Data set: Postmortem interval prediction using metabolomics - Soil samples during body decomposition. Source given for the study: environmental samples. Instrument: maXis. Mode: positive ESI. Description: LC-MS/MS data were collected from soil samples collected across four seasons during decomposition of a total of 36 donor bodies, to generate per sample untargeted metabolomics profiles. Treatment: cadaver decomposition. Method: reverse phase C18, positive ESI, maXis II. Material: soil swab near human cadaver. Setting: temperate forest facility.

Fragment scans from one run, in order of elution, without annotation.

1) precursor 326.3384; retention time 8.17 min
peak_mz = [85.0670, 95.0839, 140.9938, 158.1555, 172.1234, 172.1774, 185.1503, 191.1731, 241.1344, 242.2467, 247.1369, 256.2099, 256.2637, 256.7153, 256.7940, 257.2542, 267.2702, 273.2388, 277.2103, 285.1532, 285.2793, 286.2479, 286.2779, 291.1827, 303.2544, 304.2738, 323.8438, 326.3396]
intensity = [1, 2, 1, 1, 1, 2, 2, 1, 2, 2, 1, 2, 13, 1, 1, 1, 3, 2, 1, 2, 10, 1, 1, 1, 1, 1, 1, 100]

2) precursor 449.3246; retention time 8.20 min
peak_mz = [107.0839, 123.1074, 127.1129, 150.0766, 164.0470, 176.0180, 185.0778, 191.1696, 203.1409, 215.1428, 233.1580, 275.1868, 283.2534, 292.1699, 307.2312, 310.2777, 392.3735, 393.3672, 409.3007, 429.2437, 429.3060, 430.3804, 431.3593, 447.1943, 447.2944, 447.3254, 447.3537, 449.3210]
intensity = [9, 7, 8, 7, 9, 7, 6, 5, 8, 7, 5, 6, 4, 8, 6, 7, 4, 4, 5, 3, 6, 2, 4, 9, 8, 6, 5, 100]

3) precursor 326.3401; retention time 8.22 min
peak_mz = [88.0790, 125.1329, 139.0802, 163.0643, 173.9108, 215.1849, 218.1503, 247.2200, 249.2682, 256.2580, 268.2405, 307.2300, 324.2791]
intensity = [46, 36, 37, 37, 52, 24, 18, 27, 50, 100, 26, 39, 26]

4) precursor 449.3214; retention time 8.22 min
peak_mz = [151.1086, 157.1020, 167.1114, 171.0953, 183.1093, 193.1169, 239.1494, 248.2279, 261.0967, 279.2336, 304.2994, 308.2631, 359.3021, 403.3310, 411.3750, 413.3333, 415.3612, 431.3160, 431.3728, 433.2890, 434.3605, 446.2255, 446.2901, 447.2336, 447.2942, 447.3310, 447.4375]
intensity = [61, 49, 58, 59, 65, 35, 33, 38, 41, 53, 26, 27, 28, 40, 49, 30, 42, 27, 24, 11, 62, 35, 46, 39, 35, 100, 27]

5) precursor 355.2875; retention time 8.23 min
peak_mz = [121.1015, 173.1027, 189.1163, 223.1884, 285.9991, 331.2969, 332.2610, 335.3231, 349.3088, 355.2838]
intensity = [34, 15, 19, 17, 6, 42, 16, 35, 17, 100]

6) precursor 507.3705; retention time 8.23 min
peak_mz = [151.1465, 161.1167, 175.1452, 177.1140, 192.0307, 195.0757, 201.0920, 204.1413, 207.1031, 210.1844, 216.1484, 227.1706, 251.1266, 253.1398, 257.1978, 266.1788, 267.1425, 311.2938, 312.2581, 329.1482, 349.2671, 364.7703, 447.2257, 469.3789, 487.4205, 488.4148, 492.3925, 505.3967]
intensity = [32, 35, 43, 31, 30, 42, 37, 38, 30, 42, 30, 32, 100, 32, 37, 31, 35, 35, 39, 32, 31, 30, 30, 32, 48, 31, 31, 55]

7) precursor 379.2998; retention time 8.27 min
peak_mz = [85.0969, 91.0589, 98.9850, 121.0885, 169.1927, 195.1160, 195.1902, 219.2051, 227.1783, 231.2128, 239.1400, 345.2086, 361.2655, 377.1536, 377.2494, 377.3112, 377.3597, 379.3045]
intensity = [9, 12, 100, 13, 6, 13, 5, 5, 9, 15, 9, 10, 11, 8, 11, 21, 5, 11]

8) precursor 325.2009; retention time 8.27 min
peak_mz = [211.1983, 213.0569, 285.2679, 323.1380, 325.2033]
intensity = [6, 20, 25, 15, 100]

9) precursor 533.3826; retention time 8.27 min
peak_mz = [109.0913, 165.0748, 189.1152, 195.0822, 195.1035, 196.1543, 231.1582, 235.1319, 242.2147, 245.1648, 251.1249, 256.1922, 265.0587, 277.1439, 278.1619, 279.2807, 290.2169, 290.2359, 297.2366, 319.2271, 357.1953, 369.2362, 493.3346, 516.3777, 530.4991, 531.3560, 531.4072, 533.3804]
intensity = [4, 5, 6, 6, 5, 4, 5, 5, 6, 7, 6, 3, 3, 5, 4, 4, 4, 3, 4, 4, 3, 5, 4, 5, 4, 8, 3, 100]

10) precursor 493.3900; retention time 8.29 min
peak_mz = [85.0677, 93.0751, 109.0996, 156.0944, 179.1365, 189.0930, 191.0259, 213.1403, 216.1799, 227.0862, 245.2193, 257.1606, 267.1312, 287.2647, 307.2528, 337.2900, 384.3144, 391.2874, 420.3568, 449.3977, 456.3675, 473.1115, 475.3620, 475.3914, 476.3976, 478.3192, 479.2332, 491.3516]
intensity = [29, 30, 40, 36, 33, 39, 34, 31, 32, 33, 28, 45, 34, 37, 32, 28, 28, 32, 30, 43, 37, 29, 99, 48, 30, 29, 41, 100]

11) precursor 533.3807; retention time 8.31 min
peak_mz = [83.0573, 139.1324, 165.0879, 167.0662, 177.0859, 189.1298, 207.0998, 223.1144, 229.1317, 245.0871, 251.1202, 255.0844, 274.2044, 277.1996, 288.2059, 321.2505, 323.2312, 337.1082, 385.2488, 393.2995, 426.3588, 426.4032, 513.4070, 516.4039, 516.4485, 530.3671, 531.3877, 533.3823]
intensity = [8, 6, 5, 6, 8, 4, 5, 5, 7, 5, 7, 5, 6, 7, 4, 5, 4, 4, 7, 5, 4, 7, 4, 4, 5, 5, 18, 100]

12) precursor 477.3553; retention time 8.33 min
peak_mz = [91.0382, 121.1064, 177.1228, 195.0964, 221.1542, 233.1704, 245.2292, 275.2622, 297.2636, 303.2249, 307.3011, 327.0783, 333.2990, 337.2891, 381.2711, 385.2057, 415.3520, 437.2214, 456.3127, 459.3531, 475.3108, 475.3471, 475.3996, 477.3561]
intensity = [6, 7, 4, 3, 2, 4, 4, 3, 3, 4, 3, 2, 4, 2, 4, 3, 4, 3, 6, 2, 4, 4, 7, 100]

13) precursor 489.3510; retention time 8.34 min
peak_mz = [89.0535, 107.0870, 189.0938, 195.2493, 205.1338, 225.0970, 227.1298, 231.1078, 233.1094, 234.1148, 235.1209, 238.1641, 311.3014, 315.2563, 319.2132, 320.0443, 337.2129, 356.4157, 365.1489, 415.3197, 418.0625, 428.1397, 429.3266, 469.3992, 481.2132, 487.3259, 487.3654, 489.3534]
intensity = [15, 28, 14, 8, 26, 12, 8, 10, 100, 35, 15, 18, 10, 8, 10, 13, 11, 12, 8, 11, 12, 8, 10, 17, 6, 20, 24, 93]

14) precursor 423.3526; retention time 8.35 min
peak_mz = [95.0854, 105.0720, 109.0997, 121.1033, 123.0791, 135.1208, 159.1198, 163.1081, 175.1488, 180.9745, 187.1530, 189.1569, 201.1595, 203.1800, 205.1936, 217.1329, 217.1945, 219.1659, 232.1914, 267.2058, 313.2581, 327.2668, 328.2833, 339.2020, 339.2721, 421.3188, 421.3516, 423.3526]
intensity = [23, 10, 12, 8, 8, 9, 10, 10, 10, 10, 9, 9, 10, 12, 15, 11, 10, 11, 11, 9, 9, 50, 12, 15, 17, 10, 21, 100]

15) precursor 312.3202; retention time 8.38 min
peak_mz = [88.0704, 102.0830, 144.1181, 147.1192, 149.0665, 193.0729, 231.2121, 244.1937, 293.2106]
intensity = [47, 81, 68, 76, 44, 70, 78, 54, 100]

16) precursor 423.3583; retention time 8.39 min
peak_mz = [95.0885, 121.1019, 133.0979, 135.1145, 161.1329, 165.1260, 180.9885, 187.1473, 189.1608, 191.1799, 193.1556, 201.1664, 203.1388, 203.1830, 205.1595, 205.1967, 217.1880, 217.2004, 219.1770, 245.1659, 245.1965, 259.2054, 327.2701, 328.2684, 329.2774, 339.2652, 340.2675, 423.3537]
intensity = [10, 12, 10, 10, 10, 14, 16, 8, 16, 13, 10, 8, 10, 9, 10, 11, 11, 12, 31, 11, 10, 12, 66, 13, 9, 17, 9, 100]

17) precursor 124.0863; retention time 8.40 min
peak_mz = [123.1134, 124.0862, 124.1704]
intensity = [13, 100, 5]

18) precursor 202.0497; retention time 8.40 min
peak_mz = [114.0327, 142.0269, 150.1379]
intensity = [100, 71, 59]

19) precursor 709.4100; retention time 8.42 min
peak_mz = [117.0719, 153.0884, 197.1881, 226.2251, 235.1905, 251.1288, 337.2753, 365.1292, 366.1088, 393.1416, 449.1487, 451.3258, 486.7040, 505.2937, 506.2948, 533.2733, 577.2658, 577.4107, 579.2811, 595.2698, 605.3047, 651.2557, 651.3167, 651.3475, 653.3376, 707.2214, 707.3990, 709.4141]
intensity = [5, 4, 4, 4, 4, 5, 5, 28, 5, 7, 8, 5, 5, 4, 6, 5, 5, 4, 7, 5, 5, 6, 6, 8, 10, 4, 92, 100]

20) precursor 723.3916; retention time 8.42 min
peak_mz = [232.1168, 236.1485, 253.0943, 279.2294, 297.0126, 315.1917, 319.2247, 446.3453, 460.2365, 466.2026, 474.3725, 481.1357, 486.3601, 499.1432, 521.2668, 555.1934, 556.2001, 611.2676, 611.2962, 667.2690, 667.3357, 668.3264, 706.5585, 707.5435, 721.2825, 721.4263, 721.5067, 723.3908]
intensity = [4, 7, 4, 4, 4, 4, 3, 4, 3, 5, 5, 9, 3, 12, 5, 11, 4, 5, 4, 8, 16, 5, 6, 6, 3, 11, 6, 100]

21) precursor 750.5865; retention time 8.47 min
peak_mz = [117.0909, 161.1335, 175.1271, 233.1727, 236.1483, 237.1474, 330.2154, 447.2914, 454.3356, 472.3151, 472.3668, 473.3333, 496.3559, 497.3663, 505.3035, 505.3343, 561.3611, 563.3633, 563.3928, 564.3813, 732.4351, 732.5726, 733.5817, 734.5767, 747.4948, 748.5062, 748.5621, 750.5800]
intensity = [15, 4, 7, 6, 49, 11, 4, 6, 10, 9, 21, 4, 14, 6, 5, 4, 6, 4, 6, 4, 9, 100, 55, 13, 6, 4, 4, 30]

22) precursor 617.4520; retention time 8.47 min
peak_mz = [95.0880, 128.0981, 141.1275, 152.0661, 159.1117, 165.1079, 183.1400, 191.1809, 207.1028, 233.1767, 245.1722, 275.2369, 277.1511, 313.2483, 319.2196, 335.2205, 335.2576, 393.2733, 427.3586, 485.2785, 487.4222, 519.4197, 547.3675, 597.4547, 599.4637, 599.5126, 615.3417, 615.4497]
intensity = [40, 20, 19, 19, 16, 19, 17, 18, 22, 28, 19, 19, 21, 18, 28, 21, 23, 16, 29, 16, 19, 26, 23, 27, 19, 21, 18, 100]

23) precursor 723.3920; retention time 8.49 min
peak_mz = [236.1310, 251.1997, 258.0983, 267.1608, 321.1665, 327.0547, 337.1592, 363.1509, 365.2063, 409.1496, 448.2203, 456.3721, 486.3412, 499.1631, 512.3660, 533.4001, 567.2275, 593.2598, 611.2716, 667.3130, 667.3820, 668.3170, 706.5676, 707.5610, 721.4371, 721.4966, 721.5250, 723.3886]
intensity = [10, 10, 9, 10, 9, 9, 9, 11, 9, 12, 11, 9, 9, 16, 9, 9, 9, 9, 14, 20, 13, 12, 16, 20, 19, 22, 18, 100]

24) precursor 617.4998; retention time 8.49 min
peak_mz = [118.0913, 121.0969, 133.0904, 149.0626, 169.1229, 189.1302, 229.1233, 229.2002, 251.2423, 264.1941, 265.2392, 290.2609, 315.0408, 319.2075, 319.2290, 331.2089, 335.2241, 409.3310, 411.3462, 427.3502, 428.3789, 577.4181, 597.4492, 601.4813, 614.4520, 615.4047, 615.4526, 617.5083]
intensity = [8, 6, 9, 6, 6, 9, 7, 6, 11, 7, 7, 6, 7, 11, 12, 7, 11, 7, 9, 7, 6, 6, 9, 6, 10, 23, 37, 100]

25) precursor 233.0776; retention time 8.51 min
peak_mz = [232.9980, 233.0685]
intensity = [11, 100]

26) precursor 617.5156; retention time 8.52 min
peak_mz = [195.1022, 200.1247, 207.0986, 213.1492, 216.1864, 227.1975, 243.1312, 279.2109, 279.2297, 303.1422, 319.1833, 319.2264, 320.2398, 321.1985, 335.2178, 337.2124, 353.2201, 392.3362, 441.2964, 505.3893, 508.3052, 534.3835, 584.4046, 614.3839, 614.4315, 615.4395, 615.4832, 617.5153]
intensity = [11, 8, 11, 13, 9, 16, 9, 10, 15, 8, 13, 21, 11, 9, 11, 13, 10, 9, 12, 8, 9, 9, 9, 8, 14, 55, 44, 100]

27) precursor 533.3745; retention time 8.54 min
peak_mz = [123.1150, 161.1264, 169.0507, 229.1197, 249.1207, 254.1733, 257.1812, 261.2324, 293.0232, 319.2151, 357.6527, 389.3255, 411.3408, 453.3981, 473.3205, 475.3656, 487.3004, 497.3912, 499.4191, 515.4340, 516.3608, 517.3493, 528.6453, 529.3795, 530.2165, 531.1836, 531.4094, 533.3796]
intensity = [3, 3, 2, 4, 2, 3, 3, 2, 4, 2, 2, 2, 4, 3, 2, 3, 3, 2, 3, 3, 4, 4, 2, 2, 3, 3, 5, 100]

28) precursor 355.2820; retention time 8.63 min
peak_mz = [156.0879, 240.1616, 275.2007, 311.3288, 353.1931, 353.2824, 355.2849]
intensity = [18, 4, 18, 25, 14, 16, 100]

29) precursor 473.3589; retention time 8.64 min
peak_mz = [95.0887, 160.9996, 181.0855, 189.0943, 192.1284, 209.0870, 211.1662, 220.1799, 232.2114, 247.1619, 261.1136, 292.2343, 305.2090, 411.3363, 413.3717, 417.2444, 437.3795, 437.7381, 445.2217, 455.3724, 468.7371, 470.6539, 471.2234, 471.3086, 471.3422, 471.4085]
intensity = [87, 51, 71, 47, 65, 37, 100, 35, 37, 37, 35, 42, 46, 55, 50, 19, 65, 19, 57, 46, 44, 34, 41, 52, 57, 27]

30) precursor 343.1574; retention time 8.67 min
peak_mz = [105.0319, 115.0443, 163.0756, 163.9748, 166.2039, 175.1383, 203.1687, 229.1982, 256.1227, 283.2494, 325.1350, 341.0348, 341.1954, 341.2573, 341.3037]
intensity = [43, 13, 100, 3, 4, 16, 6, 14, 11, 11, 13, 7, 7, 13, 17]

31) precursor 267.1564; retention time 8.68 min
peak_mz = [127.0783, 147.1212, 175.0725, 186.1374, 193.1578, 249.1336]
intensity = [67, 67, 100, 83, 81, 22]

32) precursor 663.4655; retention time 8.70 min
peak_mz = [251.0438, 252.2398, 264.2487, 307.1115, 327.0806, 337.2662, 383.1370, 384.1280, 385.2220, 439.1380, 439.1835, 439.2106, 440.1914, 440.2176, 495.1238, 495.2607, 496.2696, 497.2773, 551.3299, 552.3078, 552.3303, 553.3394, 607.3987, 608.3976, 609.3823, 661.4651, 661.5312, 663.4559]
intensity = [14, 6, 6, 6, 38, 5, 33, 6, 6, 8, 27, 30, 10, 10, 6, 55, 19, 6, 25, 12, 11, 5, 30, 8, 6, 8, 11, 100]

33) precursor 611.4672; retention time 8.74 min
peak_mz = [97.1034, 141.0931, 151.0324, 173.1172, 195.1339, 201.1615, 226.1345, 239.1876, 263.2198, 277.1636, 295.2606, 313.2773, 314.2387, 339.2713, 341.2992, 405.2977, 405.3581, 406.3647, 423.2627, 423.3633, 424.3204, 424.3628, 425.3680, 556.4111, 590.4349, 597.4243, 608.4201, 609.4611]
intensity = [5, 6, 5, 6, 5, 4, 5, 6, 5, 6, 6, 7, 6, 8, 6, 6, 7, 6, 9, 100, 17, 35, 18, 5, 5, 5, 4, 8]

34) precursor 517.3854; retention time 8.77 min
peak_mz = [124.0924, 214.9829, 232.8831, 233.0726, 233.1133, 234.0989, 235.1215, 236.1208, 236.2177, 238.0830, 252.1269, 269.1267, 278.2179, 281.2416, 284.1595, 307.2577, 331.2491, 340.2420, 420.3828, 423.3533, 429.1537, 457.3285, 470.4242, 479.3905, 515.2922, 517.3903]
intensity = [10, 6, 10, 13, 64, 6, 11, 8, 11, 6, 9, 10, 6, 7, 3, 3, 8, 4, 3, 6, 4, 4, 5, 6, 3, 100]

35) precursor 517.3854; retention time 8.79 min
peak_mz = [135.0751, 195.1324, 216.9161, 229.1419, 233.1184, 233.7739, 234.0830, 234.1192, 235.1096, 235.1339, 235.7316, 251.1240, 257.1762, 261.2199, 277.1682, 327.3207, 417.2935, 457.7981, 481.4330, 497.3310, 513.9131, 515.3595, 515.4064, 517.3925]
intensity = [15, 14, 7, 9, 100, 3, 9, 37, 26, 17, 3, 14, 17, 13, 8, 10, 9, 4, 10, 11, 4, 7, 29, 94]

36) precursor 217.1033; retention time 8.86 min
peak_mz = [216.1067, 216.1325, 216.9780, 217.1039, 217.1754]
intensity = [12, 26, 19, 100, 14]

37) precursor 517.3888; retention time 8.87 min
peak_mz = [98.9607, 149.1310, 169.1139, 169.1579, 189.1648, 195.1416, 209.0775, 215.1616, 217.1119, 230.1478, 233.1101, 233.2321, 235.1321, 259.1645, 276.2572, 291.1635, 323.3064, 325.2971, 365.1394, 382.1337, 391.2118, 402.3687, 427.3302, 477.3267, 498.4534, 514.4380, 515.3810, 517.3852]
intensity = [9, 6, 6, 8, 6, 6, 6, 7, 7, 8, 11, 9, 22, 8, 7, 5, 6, 6, 5, 5, 6, 5, 7, 9, 7, 7, 5, 100]

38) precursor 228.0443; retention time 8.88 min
peak_mz = [109.1036, 123.0823, 130.1263, 151.1038, 165.1262, 167.0674, 173.0981, 181.1268, 184.1236, 209.1587, 210.1554, 211.1322, 211.1631, 228.0456]
intensity = [5, 8, 10, 8, 12, 6, 7, 9, 9, 28, 8, 8, 19, 100]

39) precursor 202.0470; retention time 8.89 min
peak_mz = [132.1005, 144.0561, 202.0453]
intensity = [5, 5, 100]

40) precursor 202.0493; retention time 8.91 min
peak_mz = [162.0417, 202.0480]
intensity = [10, 100]

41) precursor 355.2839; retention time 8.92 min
peak_mz = [187.1448, 259.2104, 261.7811, 300.2394, 338.3441, 353.2885]
intensity = [57, 38, 41, 25, 100, 53]

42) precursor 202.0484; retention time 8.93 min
peak_mz = [87.0271, 182.0405, 184.0921, 202.0474]
intensity = [16, 5, 7, 100]

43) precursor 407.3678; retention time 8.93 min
peak_mz = [95.0846, 98.9901, 159.1166, 175.0946, 195.1216, 197.1924, 203.1440, 203.1792, 205.1961, 215.1283, 217.1899, 218.1998, 229.1958, 241.1623, 243.2191, 257.1471, 257.2289, 259.2138, 325.2492, 337.1035, 344.3278, 391.3240, 405.2468, 405.2890, 405.4049]
intensity = [91, 40, 12, 21, 30, 28, 20, 100, 27, 24, 41, 34, 30, 21, 34, 30, 32, 16, 22, 20, 24, 15, 24, 29, 26]

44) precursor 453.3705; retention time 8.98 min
peak_mz = [95.0789, 96.0539, 97.0655, 109.0880, 119.0890, 133.1098, 135.1177, 137.0944, 137.1281, 149.1208, 159.1240, 161.1319, 163.1069, 179.1161, 179.1423, 180.1483, 197.1454, 215.1275, 215.1578, 217.1574, 236.0641, 237.2162, 239.2395, 253.1213, 279.1749, 282.1710, 435.3501, 453.3648]
intensity = [11, 10, 28, 10, 10, 11, 12, 10, 14, 12, 11, 61, 10, 28, 100, 13, 55, 15, 54, 11, 11, 11, 16, 15, 13, 12, 17, 56]

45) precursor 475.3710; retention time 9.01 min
peak_mz = [95.0874, 109.0972, 121.0678, 161.1309, 169.1217, 171.1316, 177.0930, 179.1045, 179.1413, 183.1013, 197.1521, 215.1535, 219.1356, 245.1061, 251.0456, 265.2572, 283.2626, 307.1137, 349.2077, 418.4042, 419.2401, 455.3488, 457.3704, 460.4082, 473.1003, 473.3246, 473.3647, 475.3688]
intensity = [10, 5, 7, 6, 7, 5, 7, 5, 5, 7, 7, 4, 5, 4, 5, 5, 5, 7, 4, 6, 4, 5, 5, 6, 5, 5, 6, 100]

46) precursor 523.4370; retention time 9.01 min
peak_mz = [110.1019, 111.1113, 131.0869, 139.1184, 177.1657, 218.1335, 223.1710, 241.1812, 243.1781, 247.2400, 248.2224, 265.2562, 314.2828, 347.3006, 463.4036, 464.4215, 467.3653, 487.4114, 487.4436, 488.4095, 490.4650, 505.3327, 505.4088, 506.4081, 520.4459, 521.3763, 521.4078, 523.4374]
intensity = [33, 29, 21, 34, 37, 27, 44, 70, 21, 26, 34, 50, 28, 25, 74, 44, 24, 51, 22, 34, 22, 24, 100, 33, 22, 40, 44, 59]

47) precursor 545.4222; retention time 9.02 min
peak_mz = [117.0976, 123.1226, 137.0864, 137.1300, 165.1050, 169.0813, 173.0735, 175.1402, 213.0927, 229.1383, 232.1350, 245.2001, 261.1431, 268.1711, 297.2391, 309.2315, 324.2932, 335.1619, 337.0882, 337.1100, 384.2479, 398.3335, 411.2472, 507.4311, 525.2402, 527.4052, 527.4811, 545.4153]
intensity = [4, 7, 5, 5, 6, 9, 5, 4, 7, 4, 7, 4, 6, 5, 5, 4, 7, 4, 10, 7, 6, 5, 4, 4, 7, 4, 5, 100]

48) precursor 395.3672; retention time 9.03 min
peak_mz = [81.0581, 93.0724, 105.0517, 105.0652, 125.1364, 141.1170, 143.0937, 173.1337, 177.1662, 187.1280, 195.1129, 199.1126, 206.1131, 213.1408, 214.1679, 225.1465, 227.1612, 241.1473, 247.2143, 247.2460, 268.1454, 275.2393, 297.2507, 301.2974, 377.3033, 379.3279, 393.3030, 395.3662]
intensity = [12, 16, 12, 12, 17, 16, 11, 25, 13, 16, 11, 23, 13, 16, 15, 12, 13, 13, 16, 18, 13, 18, 11, 13, 11, 25, 17, 100]

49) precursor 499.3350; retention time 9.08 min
peak_mz = [95.0913, 143.1035, 163.0749, 163.1070, 179.1388, 211.1395, 213.0871, 215.1661, 215.1731, 232.0867, 241.1911, 263.2349, 265.2573, 283.2065, 312.2820, 421.3736, 427.2550, 439.4055, 461.4242, 464.3363, 476.4020, 479.3445, 479.4057, 480.3839, 480.4102, 487.5524, 497.3961, 499.3355]
intensity = [5, 4, 11, 4, 10, 5, 5, 3, 4, 4, 4, 2, 4, 4, 5, 4, 6, 3, 5, 5, 3, 3, 20, 4, 4, 2, 8, 100]

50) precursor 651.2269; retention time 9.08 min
peak_mz = [135.1162, 169.1111, 170.1645, 209.1451, 216.1648, 235.1595, 264.2651, 309.1595, 321.2847, 337.0302, 337.1027, 337.2653, 338.1031, 339.1050, 339.2815, 353.2749, 355.2495, 355.2778, 368.2552, 375.2121, 379.2505, 411.3655, 493.3526, 617.5222, 631.4922, 633.4940, 648.4789, 649.5087]
intensity = [4, 6, 4, 6, 4, 6, 5, 5, 5, 6, 100, 7, 11, 5, 9, 5, 7, 6, 5, 5, 4, 13, 7, 5, 7, 7, 4, 14]

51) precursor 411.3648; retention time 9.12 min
peak_mz = [81.0759, 95.0733, 107.0471, 111.1205, 173.1121, 175.0957, 177.1560, 229.1710, 233.2351, 243.2113, 268.0921, 273.2628, 296.2297, 317.2970, 324.1580, 391.3694, 393.3531, 409.3510, 409.3951]
intensity = [61, 65, 59, 76, 38, 70, 70, 71, 58, 52, 50, 40, 14, 65, 38, 36, 39, 100, 75]
